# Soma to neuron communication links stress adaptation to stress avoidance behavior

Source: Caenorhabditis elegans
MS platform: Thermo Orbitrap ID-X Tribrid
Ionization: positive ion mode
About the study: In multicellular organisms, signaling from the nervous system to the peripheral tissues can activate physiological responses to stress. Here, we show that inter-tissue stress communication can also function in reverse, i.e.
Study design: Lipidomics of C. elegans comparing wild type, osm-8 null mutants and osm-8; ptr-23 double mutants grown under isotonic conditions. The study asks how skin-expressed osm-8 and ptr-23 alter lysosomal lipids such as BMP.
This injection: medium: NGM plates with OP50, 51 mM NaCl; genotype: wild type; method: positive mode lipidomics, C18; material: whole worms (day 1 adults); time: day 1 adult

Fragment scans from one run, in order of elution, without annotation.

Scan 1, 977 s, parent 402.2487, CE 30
88.1119 -- 100 | 91.9624 -- 39 | 102.1278 -- 59 | 330.8985 -- 38

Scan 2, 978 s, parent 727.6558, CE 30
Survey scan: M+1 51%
80.0773 -- 84 | 84.0952 -- 80 | 91.9275 -- 78 | 102.1389 -- 88 | 127.8727 -- 95 | 280.1467 -- 89 | 490.2546 -- 99 | 559.1982 -- 91 | 628.7310 -- 100

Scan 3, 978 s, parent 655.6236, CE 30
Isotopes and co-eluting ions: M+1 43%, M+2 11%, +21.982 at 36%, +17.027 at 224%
77.0235 -- 75 | 125.1320 -- 92 | 167.1858 -- 75 | 257.0458 -- 75 | 268.2639 -- 100 | 286.2738 -- 71 | 310.1017 -- 83 | 385.7482 -- 94 | 535.0651 -- 75 | 613.5104 -- 70 | 638.6064 -- 91

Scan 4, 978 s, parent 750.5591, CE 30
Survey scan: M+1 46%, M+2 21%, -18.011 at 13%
88.1119 -- 100 | 185.2168 -- 4 | 312.6648 -- 5 | 320.0202 -- 4 | 338.8777 -- 4

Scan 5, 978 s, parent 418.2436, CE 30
60.9782 -- 36 | 88.1120 -- 100 | 241.1739 -- 34 | 312.9302 -- 40

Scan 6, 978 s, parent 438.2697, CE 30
89.0595 -- 100 | 133.0860 -- 81 | 149.0229 -- 56 | 381.8145 -- 60

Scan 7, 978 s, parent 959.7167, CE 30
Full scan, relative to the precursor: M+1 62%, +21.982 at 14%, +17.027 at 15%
187.1446 -- 26 | 204.1703 -- 100 | 869.2194 -- 10 | 878.9074 -- 10

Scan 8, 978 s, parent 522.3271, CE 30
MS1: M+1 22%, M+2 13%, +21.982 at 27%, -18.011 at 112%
59.0604 -- 100 | 112.2071 -- 80 | 270.1128 -- 81

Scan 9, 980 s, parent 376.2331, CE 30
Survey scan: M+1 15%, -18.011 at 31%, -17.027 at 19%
88.1121 -- 100 | 153.1251 -- 67 | 190.7760 -- 67

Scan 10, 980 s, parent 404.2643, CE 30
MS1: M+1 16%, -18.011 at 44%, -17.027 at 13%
88.1120 -- 100 | 144.8886 -- 42 | 224.8004 -- 49 | 238.1716 -- 40

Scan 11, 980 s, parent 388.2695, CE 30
60.7406 -- 37 | 76.3729 -- 29 | 79.1278 -- 26 | 88.1118 -- 100 | 141.3601 -- 28 | 155.2907 -- 31 | 214.8480 -- 30 | 356.4986 -- 27

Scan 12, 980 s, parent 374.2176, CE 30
88.1120 -- 100 | 149.9159 -- 70 | 217.8119 -- 84 | 229.5548 -- 72 | 265.6599 -- 82

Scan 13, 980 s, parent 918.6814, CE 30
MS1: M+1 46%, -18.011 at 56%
184.0736 -- 100 | 203.2811 -- 49 | 436.6717 -- 45 | 819.5345 -- 43

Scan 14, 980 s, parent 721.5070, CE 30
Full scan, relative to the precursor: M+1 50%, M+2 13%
140.2811 -- 88 | 227.8675 -- 87 | 511.2465 -- 100

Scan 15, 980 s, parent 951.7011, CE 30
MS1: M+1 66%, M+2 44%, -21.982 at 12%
198.0522 -- 32 | 250.2540 -- 100 | 282.0743 -- 53 | 300.0840 -- 48 | 532.2578 -- 28 | 616.6005 -- 55

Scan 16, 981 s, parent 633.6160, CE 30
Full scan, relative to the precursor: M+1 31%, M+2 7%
87.9283 -- 96 | 315.8328 -- 100 | 596.5234 -- 100

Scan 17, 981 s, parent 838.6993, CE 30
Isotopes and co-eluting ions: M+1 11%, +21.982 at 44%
104.1071 -- 3 | 125.0006 -- 3 | 184.0731 -- 100 | 185.0765 -- 34 | 186.0778 -- 19

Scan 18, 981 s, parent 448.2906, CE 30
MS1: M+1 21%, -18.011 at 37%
88.1120 -- 100 | 99.0440 -- 33 | 104.1173 -- 28 | 123.0917 -- 28 | 174.0585 -- 33 | 198.8463 -- 26 | 417.8121 -- 29

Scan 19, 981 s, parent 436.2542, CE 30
57.0697 -- 13 | 134.0520 -- 9 | 149.0228 -- 100 | 167.0342 -- 15

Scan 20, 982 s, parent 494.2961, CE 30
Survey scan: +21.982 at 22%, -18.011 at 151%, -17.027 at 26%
68.6676 -- 91 | 121.3765 -- 81 | 121.5510 -- 87 | 286.1270 -- 100

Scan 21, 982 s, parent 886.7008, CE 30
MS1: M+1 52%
154.9741 -- 3 | 184.0525 -- 7 | 184.0730 -- 100 | 265.8322 -- 3 | 475.4950 -- 3 | 549.9925 -- 3 | 828.6447 -- 8

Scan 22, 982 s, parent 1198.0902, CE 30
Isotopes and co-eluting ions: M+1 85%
136.9964 -- 29 | 183.1150 -- 39 | 184.0727 -- 30 | 187.8664 -- 30 | 279.8033 -- 31 | 375.8530 -- 31 | 610.5388 -- 100 | 693.0325 -- 37 | 967.4550 -- 38 | 1076.0359 -- 30

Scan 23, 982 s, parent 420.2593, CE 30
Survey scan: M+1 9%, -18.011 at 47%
58.6800 -- 93 | 142.4675 -- 96 | 182.9858 -- 85 | 192.4067 -- 89 | 195.1326 -- 94 | 312.6516 -- 100 | 368.2979 -- 87

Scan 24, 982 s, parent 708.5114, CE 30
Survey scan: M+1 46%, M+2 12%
95.0854 -- 10 | 99.8747 -- 10 | 121.0086 -- 10 | 343.9922 -- 11 | 495.2667 -- 72 | 551.3295 -- 100 | 552.3299 -- 18 | 607.3969 -- 72 | 663.4540 -- 32

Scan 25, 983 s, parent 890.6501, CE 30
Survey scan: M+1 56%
95.0852 -- 67 | 107.0857 -- 45 | 109.1015 -- 59 | 121.1013 -- 61 | 123.1159 -- 60 | 135.1170 -- 51 | 149.1324 -- 49 | 184.0741 -- 100 | 364.3770 -- 31 | 548.5220 -- 39 | 697.8784 -- 32

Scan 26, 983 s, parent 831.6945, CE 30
88.1122 -- 4 | 97.1015 -- 3 | 184.0731 -- 100 | 185.0765 -- 25 | 186.0781 -- 17 | 241.0953 -- 3 | 603.5711 -- 8

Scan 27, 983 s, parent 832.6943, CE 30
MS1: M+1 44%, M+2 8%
88.1123 -- 4 | 184.0732 -- 100 | 185.0771 -- 10 | 186.0781 -- 9 | 603.5813 -- 3 | 604.5759 -- 9 | 774.6382 -- 5

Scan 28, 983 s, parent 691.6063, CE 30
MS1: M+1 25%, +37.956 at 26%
94.4481 -- 100 | 96.6162 -- 74 | 124.4790 -- 83 | 134.8534 -- 93 | 350.1937 -- 75 | 617.5736 -- 96

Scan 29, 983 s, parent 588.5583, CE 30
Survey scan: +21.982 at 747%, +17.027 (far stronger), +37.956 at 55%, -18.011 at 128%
98.8219 -- 90 | 246.5633 -- 79 | 372.6917 -- 93 | 408.3293 -- 100

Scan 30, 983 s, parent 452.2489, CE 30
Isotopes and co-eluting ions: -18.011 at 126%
65.5946 -- 73 | 89.0599 -- 100 | 116.8688 -- 79 | 124.7226 -- 90 | 145.1553 -- 87

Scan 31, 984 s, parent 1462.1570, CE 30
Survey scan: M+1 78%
168.8275 -- 2 | 184.0730 -- 5 | 294.2784 -- 3 | 308.2949 -- 4 | 321.3166 -- 3 | 425.3051 -- 3 | 550.9058 -- 2 | 577.5547 -- 100 | 578.5604 -- 7 | 603.5711 -- 97 | 603.6971 -- 3 | 604.5725 -- 8

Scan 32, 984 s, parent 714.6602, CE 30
113.0595 -- 100 | 173.0807 -- 70 | 386.2169 -- 33 | 395.3175 -- 37

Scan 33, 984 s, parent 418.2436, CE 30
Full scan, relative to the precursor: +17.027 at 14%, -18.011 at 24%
74.0960 -- 51 | 88.1122 -- 100 | 107.9435 -- 53 | 286.1063 -- 52 | 301.6791 -- 54 | 367.6978 -- 61

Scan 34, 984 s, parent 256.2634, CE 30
56.8241 -- 14 | 58.7505 -- 17 | 100.1446 -- 14 | 194.0090 -- 16 | 256.2642 -- 100

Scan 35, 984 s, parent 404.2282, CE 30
85.5584 -- 54 | 88.1118 -- 100 | 103.4233 -- 65 | 104.5725 -- 63

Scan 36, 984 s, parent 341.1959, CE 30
68.5743 -- 73 | 72.8818 -- 81 | 73.5689 -- 83 | 81.1592 -- 71 | 89.3241 -- 72 | 140.5179 -- 71 | 264.6967 -- 100 | 303.5436 -- 92

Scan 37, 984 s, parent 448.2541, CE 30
59.0605 -- 25 | 63.1041 -- 30 | 85.3164 -- 26 | 88.1118 -- 100 | 147.2856 -- 29 | 360.6483 -- 29 | 384.4668 -- 31

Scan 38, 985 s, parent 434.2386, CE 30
57.6816 -- 70 | 64.8492 -- 66 | 65.3801 -- 67 | 88.1127 -- 100 | 101.3233 -- 75 | 132.8486 -- 68 | 227.3850 -- 59 | 293.8044 -- 61

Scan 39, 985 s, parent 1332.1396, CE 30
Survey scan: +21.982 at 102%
164.0432 -- 96 | 414.7215 -- 100 | 714.2945 -- 96

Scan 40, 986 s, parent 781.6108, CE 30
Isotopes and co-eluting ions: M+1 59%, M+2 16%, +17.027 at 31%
118.1227 -- 100 | 127.6921 -- 63 | 131.3438 -- 60 | 259.9840 -- 60

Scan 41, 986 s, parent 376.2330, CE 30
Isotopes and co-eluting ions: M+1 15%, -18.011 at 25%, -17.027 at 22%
73.9314 -- 71 | 75.7091 -- 60 | 83.6359 -- 60 | 88.1117 -- 100 | 115.1753 -- 63

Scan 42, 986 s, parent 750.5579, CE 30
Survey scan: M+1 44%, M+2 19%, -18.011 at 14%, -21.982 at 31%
88.1119 -- 100 | 109.5457 -- 5 | 122.7952 -- 5 | 184.0735 -- 13 | 465.3235 -- 10

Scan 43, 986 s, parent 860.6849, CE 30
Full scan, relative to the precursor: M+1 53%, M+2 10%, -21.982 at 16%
184.0732 -- 100 | 185.0777 -- 12 | 274.0819 -- 19 | 361.9929 -- 12 | 380.3649 -- 11 | 771.2031 -- 11

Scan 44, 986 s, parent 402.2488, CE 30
51.3586 -- 37 | 53.4131 -- 31 | 88.1120 -- 100 | 100.0142 -- 38 | 102.1281 -- 50 | 109.7486 -- 40 | 138.4341 -- 36

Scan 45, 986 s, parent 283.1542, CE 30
51.7291 -- 100 | 53.7801 -- 87 | 59.1201 -- 95 | 83.2444 -- 92

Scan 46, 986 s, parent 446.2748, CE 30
56.9572 -- 35 | 59.0604 -- 41 | 88.1119 -- 100 | 102.1277 -- 41 | 365.1307 -- 34

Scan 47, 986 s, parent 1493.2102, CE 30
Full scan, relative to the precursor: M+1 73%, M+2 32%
161.1028 -- 5 | 184.0731 -- 100 | 185.0775 -- 8 | 384.9292 -- 6 | 775.6486 -- 6 | 882.9197 -- 6

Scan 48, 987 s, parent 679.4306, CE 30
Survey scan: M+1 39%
82.0465 -- 9 | 118.9151 -- 9 | 384.2518 -- 9 | 455.1786 -- 16 | 511.2427 -- 100 | 512.2462 -- 11 | 567.3096 -- 12

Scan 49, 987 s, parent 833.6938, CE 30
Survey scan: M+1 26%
157.1843 -- 8 | 184.0730 -- 100 | 220.1645 -- 7 | 368.3318 -- 8

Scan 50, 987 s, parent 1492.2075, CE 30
184.0734 -- 100 | 188.9452 -- 6 | 210.2658 -- 6 | 431.6871 -- 6 | 675.5904 -- 6 | 774.6479 -- 9 | 1236.0131 -- 6

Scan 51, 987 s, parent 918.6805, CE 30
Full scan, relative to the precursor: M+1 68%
109.1011 -- 79 | 121.1010 -- 100 | 123.1167 -- 83 | 180.1702 -- 61 | 184.0739 -- 80 | 536.4508 -- 55 | 747.9193 -- 67

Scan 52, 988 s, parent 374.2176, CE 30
59.0603 -- 71 | 83.8965 -- 47 | 88.1117 -- 100 | 155.0255 -- 46 | 194.2489 -- 50 | 281.7927 -- 61

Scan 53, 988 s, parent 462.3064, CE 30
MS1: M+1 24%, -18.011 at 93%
88.1121 -- 100 | 102.1277 -- 76 | 105.1302 -- 60 | 110.8923 -- 52

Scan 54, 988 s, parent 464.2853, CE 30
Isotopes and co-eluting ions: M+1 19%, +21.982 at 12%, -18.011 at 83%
58.2132 -- 47 | 60.2694 -- 49 | 60.4460 -- 48 | 64.3264 -- 52 | 74.0963 -- 100 | 82.2200 -- 51 | 83.1933 -- 47 | 92.9669 -- 41 | 102.1278 -- 62 | 115.6474 -- 47 | 155.2437 -- 47 | 158.7690 -- 45

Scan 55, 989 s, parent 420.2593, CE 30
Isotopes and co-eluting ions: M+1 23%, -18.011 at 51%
59.0604 -- 100 | 76.5433 -- 60 | 85.9575 -- 59 | 97.0643 -- 81 | 101.1864 -- 63 | 104.6949 -- 55 | 303.4994 -- 60

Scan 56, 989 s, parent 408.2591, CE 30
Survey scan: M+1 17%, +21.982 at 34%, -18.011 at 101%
53.2664 -- 90 | 159.3276 -- 80 | 195.1228 -- 100 | 299.0413 -- 78 | 404.1798 -- 89

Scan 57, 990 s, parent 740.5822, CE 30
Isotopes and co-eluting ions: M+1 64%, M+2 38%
95.0855 -- 49 | 109.1012 -- 47 | 117.0693 -- 32 | 120.9661 -- 39 | 121.1007 -- 33 | 164.0083 -- 79 | 288.2036 -- 32 | 337.2742 -- 50 | 422.3327 -- 66 | 557.2825 -- 35 | 578.5626 -- 53 | 698.5153 -- 100

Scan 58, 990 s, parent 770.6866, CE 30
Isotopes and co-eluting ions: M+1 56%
88.1120 -- 100 | 238.2528 -- 3 | 250.2528 -- 26 | 268.2643 -- 3

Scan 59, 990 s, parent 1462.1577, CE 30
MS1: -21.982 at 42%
184.0743 -- 43 | 316.2726 -- 26 | 339.2893 -- 41 | 463.1061 -- 29 | 528.5344 -- 26 | 577.5576 -- 55 | 603.5739 -- 100 | 755.2418 -- 31

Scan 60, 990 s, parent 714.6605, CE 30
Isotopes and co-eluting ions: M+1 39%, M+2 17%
121.1010 -- 100 | 187.0394 -- 95 | 187.8995 -- 89 | 320.2183 -- 96
